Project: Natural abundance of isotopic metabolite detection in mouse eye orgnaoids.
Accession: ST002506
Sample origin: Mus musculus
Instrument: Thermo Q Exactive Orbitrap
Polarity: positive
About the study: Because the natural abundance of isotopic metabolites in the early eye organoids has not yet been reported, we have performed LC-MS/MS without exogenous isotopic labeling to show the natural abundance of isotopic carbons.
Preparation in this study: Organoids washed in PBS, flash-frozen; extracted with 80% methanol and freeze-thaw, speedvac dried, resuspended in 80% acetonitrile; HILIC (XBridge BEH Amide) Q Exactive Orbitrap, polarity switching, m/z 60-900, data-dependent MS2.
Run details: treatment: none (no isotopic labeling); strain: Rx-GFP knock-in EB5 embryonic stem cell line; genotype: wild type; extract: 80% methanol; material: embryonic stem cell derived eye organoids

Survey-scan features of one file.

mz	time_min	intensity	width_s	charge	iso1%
150.0855	3.47	7.9e4	23	-	-
296.1177	3.47	7.8e4	7	-	-
169.0969	3.47	7.6e4	20	-	-
589.4594	3.47	7.5e4	15	-	-
307.0620	3.47	7.2e4	17	-	-
230.1865	3.47	6.8e4	17	-	-
181.1083	3.47	6.5e4	17	-	-
112.0756	3.47	6.3e4	15	-	-
114.0702	3.47	6.3e4	7	-	-
247.1661	3.47	6.1e4	15	-	-
160.0970	3.47	5.9e4	12	-	-
118.0602	3.47	5.8e4	18	-	-
235.1743	3.47	5.7e4	18	-	-
216.1799	3.47	5.7e4	13	-	-
147.0940	3.47	5.7e4	17	-	-
312.2000	3.47	5.5e4	13	-	-
201.1845	3.47	5.3e4	8	-	-
251.1849	3.49	6.5e5	8	-	-
235.0975	3.49	6.5e5	7	-	-
436.1957	3.49	5.7e5	8	1	22
173.0708	3.49	5.4e5	7	-	-
219.1125	3.49	5.2e5	7	-	-
273.1669	3.49	3.9e5	7	-	-
558.4350	3.49	2.7e5	7	1	31
205.1640	3.49	2.3e5	94	-	-
557.4060	3.49	2.3e5	7	-	-
177.1327	3.49	1.5e5	95	-	-
202.0859	3.49	1.3e5	7	-	-
188.1067	3.49	1.2e5	8	-	-
146.1173	3.49	1.1e5	20	-	-
313.1616	3.49	1.0e5	8	-	-
90.0824	3.49	8.0e4	25	-	-
158.1649	3.49	7.7e4	18	-	-
183.1740	3.49	7.7e4	8	-	-
76.0756	3.49	7.5e4	22	-	-
167.0549	3.49	6.5e4	18	-	-
120.0555	3.49	5.4e4	15	-	-
137.1072	3.49	5.0e4	8	-	-
243.1825	3.52	7.1e5	10	2	32
485.3575	3.52	4.9e5	12	1	27
186.1122	3.52	4.4e5	7	-	-
412.4139	3.52	4.0e5	12	-	-
344.3149	3.52	2.1e5	5	-	-
434.7790	3.52	1.9e5	10	2	59
164.0737	3.52	1.6e5	8	-	-
370.3670	3.52	1.4e5	7	-	-
832.4833	3.52	1.0e5	8	-	-
83.0577	3.52	8.3e4	18	-	-
111.0916	3.52	7.2e4	15	-	-
183.0914	3.55	7.2e5	8	-	-
174.0911	3.55	3.3e5	8	-	-
468.1905	3.55	1.3e5	8	-	-
124.0868	3.55	1.1e5	28	-	-
132.1070	3.55	7.3e4	23	-	-
184.0565	3.55	6.2e4	17	-	-
202.9690	3.55	6.1e4	17	-	-
114.0703	3.55	5.4e4	7	-	-
758.4829	3.58	1.8e5	7	-	-
387.0788	3.58	1.3e5	7	-	-
78.9556	3.58	6.4e4	12	-	-
104.9922	3.61	7.1e5	25	-	-
111.1167	3.61	2.1e5	8	-	-
136.9400	3.61	1.6e5	23	-	-
186.9951	3.61	7.4e4	18	-	-
231.1628	3.61	5.0e4	10	-	-
196.0965	3.63	4.5e5	7	-	-
112.8956	3.63	3.0e5	7	-	-
193.1431	3.63	2.6e5	7	-	-
215.1249	3.63	2.4e5	7	-	-
80.9477	3.63	1.9e5	7	-	-
146.0187	3.63	1.7e5	30	-	-
136.0755	3.63	1.1e5	33	-	-
98.9186	3.63	9.9e4	12	-	-
168.1014	3.63	9.0e4	7	-	-
764.5178	3.66	6.5e5	7	1	49
722.5077	3.66	5.3e5	10	1	39
804.5504	3.66	5.3e5	10	1	52
778.5336	3.66	5.1e5	5	-	-
198.0523	3.66	3.4e5	5	-	-
766.5696	3.66	3.0e5	12	-	-
792.5486	3.66	3.0e5	15	1	47
724.5241	3.66	2.5e5	17	1	43
818.6016	3.66	2.2e5	10	-	-
249.1343	3.66	2.1e5	55	-	-
193.1184	3.66	1.1e5	27	-	-
778.5706	3.66	8.8e4	15	-	-
728.5194	3.69	7.4e5	10	1	49
161.0787	3.69	5.7e5	7	-	-
766.5325	3.69	5.1e5	17	-	-
770.6012	3.69	4.5e5	17	-	-
740.5190	3.69	3.6e5	14	-	-
768.5854	3.69	3.2e5	13	1	46
144.0475	3.69	2.9e5	8	-	-
743.5375	3.69	2.9e5	15	-	-
768.5471	3.69	2.6e5	17	1	52
752.5165	3.69	2.0e5	8	-	-
358.3671	3.69	1.9e5	7	-	-
794.5629	3.69	1.3e5	13	-	-
310.3461	3.72	7.4e5	5	-	-
580.2705	3.72	7.4e5	5	-	-
380.4239	3.72	6.7e5	7	1	25
520.3379	3.72	6.5e5	5	-	-
702.5038	3.72	6.3e5	8	1	27
306.2629	3.72	6.3e5	5	-	-
242.2838	3.72	6.0e5	5	-	-
692.5187	3.72	5.9e5	7	1	44
265.1115	3.72	5.8e5	10	-	-
476.3053	3.72	5.4e5	5	-	-
272.2582	3.72	4.8e5	10	-	-
298.3459	3.72	4.3e5	5	-	-
68.5672	3.72	4.3e5	5	-	-
304.2478	3.72	3.0e5	7	-	-
123.0400	3.72	2.9e5	7	-	-
690.5387	3.72	2.5e5	10	-	-
508.3024	3.72	2.5e5	8	-	-
114.5583	3.72	2.4e5	46	-	-
714.5029	3.72	2.3e5	14	-	-
316.3198	3.72	2.3e5	5	-	-
690.5036	3.72	2.2e5	7	-	-
242.2473	3.72	1.5e5	7	-	-
726.5034	3.72	1.5e5	10	-	-
114.0911	3.72	1.5e5	17	-	-
110.0596	3.72	1.1e5	30	-	-
115.0501	3.72	1.0e5	32	-	-
222.0545	3.74	3.3e5	40	-	-
675.5401	3.74	3.2e5	8	-	-
124.9996	3.74	1.8e5	10	-	-
563.2634	3.74	1.6e5	8	-	-
453.2083	3.74	1.3e5	12	-	-
140.0015	3.74	1.2e5	77	-	-
84.2843	3.77	6.9e5	10	-	-
742.5345	3.77	6.8e5	17	-	-
720.5484	3.77	5.7e5	12	1	42
81.3923	3.77	4.3e5	9	-	-
770.5642	3.77	4.0e5	13	1	52
716.5553	3.77	4.0e5	10	1	33
84.2828	3.77	3.5e5	9	-	-
81.5051	3.77	3.1e5	7	-	-
763.5914	3.77	2.7e5	14	-	-
771.6047	3.77	2.6e5	15	-	-
788.5411	3.77	2.4e5	10	1	38
692.5542	3.77	1.9e5	10	-	-
880.5864	3.77	1.8e5	9	-	-
892.6898	3.77	1.7e5	24	1	60
770.5054	3.77	1.7e5	12	-	-
741.5237	3.77	1.5e5	15	-	-
726.5385	3.77	1.3e5	21	-	-
702.5385	3.77	9.4e4	12	-	-
772.6167	3.83	5.4e5	28	1	42
87.3989	3.83	3.7e5	18	-	-
767.5372	3.83	2.6e5	15	-	-
728.5548	3.83	1.0e5	31	-	-
798.5940	3.83	9.2e4	9	-	-
824.5518	3.83	9.1e4	9	-	-
106.0861	3.83	6.8e4	33	-	-
746.6020	3.86	6.6e5	31	1	47
87.3974	3.86	2.1e5	22	-	-
298.0962	3.86	1.9e5	9	-	-
84.5070	3.86	1.7e5	21	-	-
776.5516	3.86	1.5e5	5	1	48
132.1308	3.86	1.1e5	39	-	-
257.1782	3.86	8.6e4	26	-	-
345.2301	3.86	6.7e4	24	-	-
301.2045	3.86	5.9e4	26	-	-
133.0875	3.86	5.5e4	10	-	-
110.0594	3.86	4.6e4	28	-	-
121.0646	3.86	4.4e4	10	-	-
256.1750	3.98	7.3e5	37	-	-
701.4069	3.98	7.8e4	18	1	43
207.0806	3.98	7.5e4	12	-	-
685.4324	3.98	6.7e4	14	-	-
665.4577	3.98	4.0e4	11	-	-
801.6170	3.98	4.0e4	12	-	-
265.0515	3.98	3.6e4	16	-	-
721.5040	4.00	6.3e5	17	-	-
83.0626	4.00	4.1e4	12	-	-
838.6269	4.00	3.7e4	16	-	-
432.2371	4.06	8.4e4	14	-	-
445.2323	4.06	6.3e4	19	-	-
405.2091	4.06	3.6e4	14	-	-
814.6276	4.09	2.1e5	42	1	61
212.1487	4.09	1.5e5	56	-	-
297.1008	4.09	1.4e5	24	-	-
790.6254	4.09	1.1e5	11	1	30
774.6269	4.09	4.6e4	14	-	-
146.0598	4.12	4.2e5	33	1	9
123.0503	4.12	6.1e4	19	-	-
200.0225	4.12	5.9e4	38	-	-
309.0589	4.12	4.3e4	21	-	-
142.0345	4.12	3.8e4	37	-	-
156.0498	4.12	3.4e4	21	-	-
384.2219	4.12	3.3e4	16	-	-
265.1292	4.12	2.9e4	16	-	-
215.0874	4.12	2.7e4	21	-	-
114.0700	4.15	3.8e4	24	-	-
78.9555	4.15	3.7e4	43	-	-
97.0395	4.18	6.4e4	17	-	-
168.0250	4.21	8.6e4	37	-	-
123.0596	4.21	8.2e4	36	-	-
123.9405	4.21	5.1e4	45	-	-
